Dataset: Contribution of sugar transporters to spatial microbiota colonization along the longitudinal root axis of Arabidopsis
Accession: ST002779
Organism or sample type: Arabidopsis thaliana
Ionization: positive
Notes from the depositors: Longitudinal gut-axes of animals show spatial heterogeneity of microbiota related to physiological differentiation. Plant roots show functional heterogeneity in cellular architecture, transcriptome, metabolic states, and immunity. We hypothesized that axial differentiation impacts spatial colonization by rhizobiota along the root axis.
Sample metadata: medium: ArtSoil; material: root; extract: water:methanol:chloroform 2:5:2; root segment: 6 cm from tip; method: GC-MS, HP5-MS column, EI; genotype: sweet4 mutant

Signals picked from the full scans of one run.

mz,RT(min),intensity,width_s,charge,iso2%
147.1,8.17,2.2e5,2,1,8
171.1,8.18,8.6e4,2,1,16
189.1,8.18,8.4e4,1,1,10
99.0,8.18,1.9e4,2,-,-
73.1,8.27,9.0e4,2,1,-
117.1,8.28,4.9e4,1,1,12
116.1,8.28,2.3e4,1,-,-
131.1,8.28,6.1e4,1,1,11
179.0,8.32,4.8e4,1,1,5
135.0,8.32,2.5e4,1,1,7
105.0,8.32,2.4e4,2,-,-
110.0,8.33,2.2e4,1,1,-
175.1,8.42,4.1e5,2,1,1
190.2,8.42,7.5e4,2,1,2
91.0,8.42,1.8e4,2,1,-
116.0,8.44,2.1e4,2,-,-
132.1,8.45,2.4e4,2,-,-
85.1,8.45,2.1e4,2,1,-
117.0,8.46,2.2e4,2,-,-
201.1,8.46,3.4e4,1,1,6
131.1,8.50,2.3e4,2,-,-
84.1,8.52,3.3e4,2,-,-
174.1,8.57,6.7e5,2,1,8
73.1,8.57,1.3e5,2,1,-
100.0,8.57,7.1e4,2,1,9
86.0,8.57,5.9e4,2,1,5
133.0,8.57,2.5e4,2,-,-
262.1,8.57,2.3e4,1,1,14
130.0,8.57,2.2e4,2,-,-
131.0,8.57,1.8e4,2,-,-
158.1,8.62,2.3e4,2,1,5
71.1,8.64,3.7e4,2,-,-
85.1,8.64,2.7e4,2,1,-
218.1,8.65,4.0e4,1,-,-
205.1,8.65,2.1e5,2,1,-
117.0,8.65,7.9e4,2,1,-
103.0,8.65,7.0e4,2,-,-
299.1,8.66,8.4e6,2,-,-
73.1,8.66,1.6e6,2,1,7
147.1,8.66,4.8e5,2,1,11
77.0,8.66,3.8e4,3,-,-
105.0,8.66,3.0e4,2,-,-
166.9,8.66,2.1e4,2,1,12
300.1,8.66,3.3e6,2,-,-
314.1,8.66,2.5e6,2,1,14
301.1,8.66,1.9e6,2,1,5
283.0,8.66,7.6e5,2,1,15
207.0,8.66,6.1e5,2,1,17
133.0,8.66,4.5e5,2,1,-
193.0,8.66,4.3e5,2,1,22
191.0,8.66,3.4e5,2,1,-
211.0,8.66,3.0e5,2,1,9
225.0,8.66,2.9e5,2,1,-
135.0,8.66,1.6e5,2,1,-
131.0,8.66,1.3e5,2,-,-
189.0,8.66,1.0e5,2,-,-
269.0,8.66,9.3e4,2,1,14
227.0,8.66,9.1e4,2,1,8
151.0,8.66,9.1e4,2,1,13
221.1,8.66,8.2e4,2,1,20
115.0,8.66,6.3e4,2,-,-
119.0,8.66,6.0e4,1,-,-
181.0,8.66,6.0e4,2,1,23
177.0,8.66,5.2e4,2,-,-
137.0,8.66,5.1e4,2,1,10
179.0,8.66,4.9e4,2,1,-
121.0,8.66,4.1e4,2,1,27
165.0,8.66,4.0e4,2,1,-
253.0,8.66,3.9e4,2,1,-
267.0,8.66,3.7e4,2,1,-
255.0,8.66,3.1e4,2,1,13
132.1,8.66,2.6e4,2,-,-
190.1,8.66,2.5e4,1,-,-
163.0,8.66,2.4e4,2,1,-
173.0,8.73,2.3e4,1,1,-
131.0,8.73,2.0e4,2,-,-
180.0,8.83,2.4e4,1,1,6
158.1,8.87,1.9e4,2,1,6
174.1,9.02,7.4e4,1,1,9
147.1,9.04,3.0e5,2,1,8
73.1,9.04,7.3e4,2,1,-
247.1,9.04,4.1e4,1,-,-
341.0,9.09,2.4e4,1,1,25
189.0,9.28,2.0e4,2,-,-
292.1,9.28,1.8e4,2,1,15
184.0,9.33,2.1e4,2,1,6
245.1,9.38,3.4e4,1,1,9
73.1,9.51,5.8e4,2,1,-
215.1,9.51,5.1e4,1,1,6
72.1,9.51,5.0e4,1,-,-
71.1,9.51,4.6e4,2,-,-
85.1,9.51,2.5e4,2,-,-
145.1,9.52,4.0e5,1,1,-
115.1,9.52,3.8e5,1,1,9
97.1,9.52,3.5e5,1,1,4
127.1,9.52,2.0e5,1,-,-
129.1,9.52,1.5e5,1,1,16
69.1,9.52,1.1e5,1,-,-
111.1,9.52,8.1e4,1,1,-
128.1,9.52,7.5e4,1,-,-
